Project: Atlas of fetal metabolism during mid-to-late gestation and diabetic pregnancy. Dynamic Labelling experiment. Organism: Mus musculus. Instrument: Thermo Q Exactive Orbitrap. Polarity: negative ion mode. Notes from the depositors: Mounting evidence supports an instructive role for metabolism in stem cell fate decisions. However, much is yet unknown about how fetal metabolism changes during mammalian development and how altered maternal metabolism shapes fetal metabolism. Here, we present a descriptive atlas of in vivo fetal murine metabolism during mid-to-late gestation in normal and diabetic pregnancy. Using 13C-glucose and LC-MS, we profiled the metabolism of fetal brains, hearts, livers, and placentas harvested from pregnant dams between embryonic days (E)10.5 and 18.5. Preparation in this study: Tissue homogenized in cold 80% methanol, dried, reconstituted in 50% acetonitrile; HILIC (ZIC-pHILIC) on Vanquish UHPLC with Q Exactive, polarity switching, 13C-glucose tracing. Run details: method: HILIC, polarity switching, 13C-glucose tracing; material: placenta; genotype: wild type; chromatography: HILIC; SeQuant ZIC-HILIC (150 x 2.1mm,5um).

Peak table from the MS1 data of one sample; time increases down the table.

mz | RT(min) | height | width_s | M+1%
213.148 | 14.50 | 6.6e3 | 43 | -
209.101 | 14.55 | 7.0e4 | 20 | -
315.065 | 14.55 | 2.8e4 | 20 | -
192.074 | 14.55 | 2.8e4 | 20 | -
421.029 | 14.55 | 1.1e4 | 13 | -
461.159 | 14.55 | 9.0e3 | 192 | -
162.030 | 14.55 | 7.2e3 | 36 | -
350.859 | 14.61 | 9.8e3 | 113 | -
116.933 | 14.61 | 8.3e3 | 23 | -
255.039 | 14.61 | 8.2e3 | 73 | -
116.932 | 14.66 | 1.0e4 | 96 | -
359.890 | 14.66 | 7.9e3 | 36 | -
276.931 | 14.72 | 8.7e3 | 76 | -
156.102 | 14.72 | 8.0e3 | 40 | -
629.902 | 14.72 | 7.5e3 | 60 | -
436.842 | 14.72 | 7.0e3 | 33 | -
374.244 | 14.72 | 7.0e3 | 33 | -
103.002 | 14.77 | 8.4e3 | 17 | -
339.199 | 14.83 | 1.7e4 | 714 | -
343.869 | 14.83 | 1.3e4 | 156 | -
292.191 | 14.88 | 7.8e3 | 20 | -
221.081 | 14.88 | 7.4e3 | 40 | -
192.022 | 14.88 | 6.3e3 | 27 | -
358.847 | 14.94 | 9.8e3 | 17 | -
478.806 | 14.94 | 9.5e3 | 76 | -
412.861 | 14.94 | 8.4e3 | 37 | -
212.092 | 14.94 | 7.2e3 | 50 | -
274.880 | 14.99 | 1.2e4 | 163 | -
258.920 | 15.05 | 2.2e4 | 672 | -
312.171 | 15.05 | 1.9e4 | 836 | -
336.898 | 15.05 | 8.2e3 | 26 | -
296.907 | 15.05 | 7.4e3 | 30 | -
166.046 | 15.10 | 1.7e4 | 162 | -
291.199 | 15.10 | 1.2e4 | 563 | -
386.846 | 15.10 | 9.5e3 | 73 | -
214.072 | 15.10 | 9.2e3 | 123 | -
281.150 | 15.10 | 8.6e3 | 57 | -
395.089 | 15.10 | 8.2e3 | 40 | -
134.071 | 15.10 | 7.9e3 | 80 | -
313.014 | 15.10 | 7.4e3 | 23 | -
